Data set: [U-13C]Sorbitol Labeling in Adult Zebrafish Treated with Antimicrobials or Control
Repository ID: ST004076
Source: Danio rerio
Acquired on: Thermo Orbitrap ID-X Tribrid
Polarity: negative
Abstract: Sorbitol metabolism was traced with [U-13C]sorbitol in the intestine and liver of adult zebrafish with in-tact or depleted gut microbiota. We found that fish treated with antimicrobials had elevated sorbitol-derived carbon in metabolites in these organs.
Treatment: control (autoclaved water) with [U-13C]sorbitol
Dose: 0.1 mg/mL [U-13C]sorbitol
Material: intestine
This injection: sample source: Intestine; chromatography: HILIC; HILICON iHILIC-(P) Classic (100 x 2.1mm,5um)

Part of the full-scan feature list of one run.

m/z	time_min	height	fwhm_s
85.029	2.48	9.2e4	8
157.050	2.48	6.3e3	16
156.998	2.48	4.4e3	7
403.107	2.49	4.6e3	4
193.087	2.49	5.8e3	6
407.102	2.50	8.3e3	6
326.208	2.50	4.6e3	12
127.040	2.51	1.4e4	7
263.070	2.51	8.5e3	6
161.082	2.51	8.4e3	7
180.030	2.52	1.4e4	8
570.347	2.52	8.6e3	7
129.023	2.52	5.1e3	5
255.233	2.53	8.1e4	19
467.301	2.53	2.2e4	8
160.043	2.53	4.9e3	4
407.280	2.54	2.8e4	8
156.991	2.54	1.9e4	26
68.996	2.54	1.8e4	13
300.193	2.54	7.7e3	11
227.103	2.54	5.2e3	6
182.989	2.55	1.0e5	12
89.024	2.55	5.6e4	10
157.123	2.55	4.8e4	21
556.367	2.55	4.5e4	6
357.101	2.55	1.7e4	6
257.989	2.55	1.4e4	5
225.051	2.55	6.9e3	5
129.056	2.56	1.2e5	7
99.009	2.56	7.9e3	3
357.214	2.56	7.7e3	11
160.043	2.56	6.1e3	4
233.012	2.57	5.3e3	7
384.185	2.57	5.3e3	9
252.572	2.57	4.9e3	6
115.076	2.59	4.6e3	8
96.960	2.60	8.7e4	2
270.104	2.61	6.3e3	5
111.010	2.61	4.2e3	2
96.960	2.63	9.6e4	4
193.023	2.64	7.1e3	7
112.017	2.64	4.4e3	5
99.009	2.65	1.0e4	7
124.993	2.65	9.3e3	8
156.992	2.65	4.6e3	7
204.981	2.65	4.2e3	8
178.073	2.66	5.2e3	8
215.049	2.67	7.1e3	11
247.112	2.67	4.5e3	8
390.323	2.68	3.3e4	18
215.051	2.69	4.1e3	17
465.323	2.70	6.2e4	8
463.307	2.70	5.6e3	12
371.230	2.70	5.3e3	26
467.266	2.70	5.1e3	8
101.025	2.71	5.4e3	5
348.160	2.71	4.6e3	10
355.140	2.72	1.5e4	8
215.140	2.73	4.8e3	8
134.866	2.75	4.4e3	14
71.014	2.77	2.3e4	5
141.021	2.77	4.6e3	4
190.054	2.78	4.3e4	6
99.009	2.78	2.3e4	5
265.119	2.78	5.1e3	7
246.008	2.79	1.4e5	7
133.050	2.79	4.7e3	8
230.012	2.81	7.1e3	8
121.030	2.82	1.5e5	3
316.188	2.82	1.3e4	16
263.013	2.82	1.2e4	7
99.009	2.83	2.9e4	5
101.024	2.84	2.0e4	8
114.936	2.84	8.1e3	9
261.134	2.84	5.3e3	8
131.035	2.85	8.6e3	21
141.019	2.85	8.2e3	15
334.177	2.86	5.4e3	16
145.087	2.86	5.2e3	15
143.991	2.86	5.1e3	46
146.966	2.87	9.3e4	9
94.981	2.87	5.0e4	4
341.084	2.87	7.0e3	9
158.082	2.87	4.6e3	12
89.024	2.90	6.3e4	24
187.024	2.90	5.7e3	10
73.029	2.91	4.3e4	10
498.326	2.91	4.2e4	10
114.936	2.91	1.2e4	11
146.966	2.92	1.1e5	19
267.109	2.92	1.0e5	8
99.009	2.92	2.6e4	9
156.991	2.92	2.4e4	46
155.874	2.92	4.6e3	7
159.066	2.93	6.9e3	16
286.041	2.93	5.4e3	28
227.997	2.95	6.7e3	8
300.193	3.00	1.7e4	19
202.079	3.00	8.4e3	120
280.086	3.01	1.1e4	10
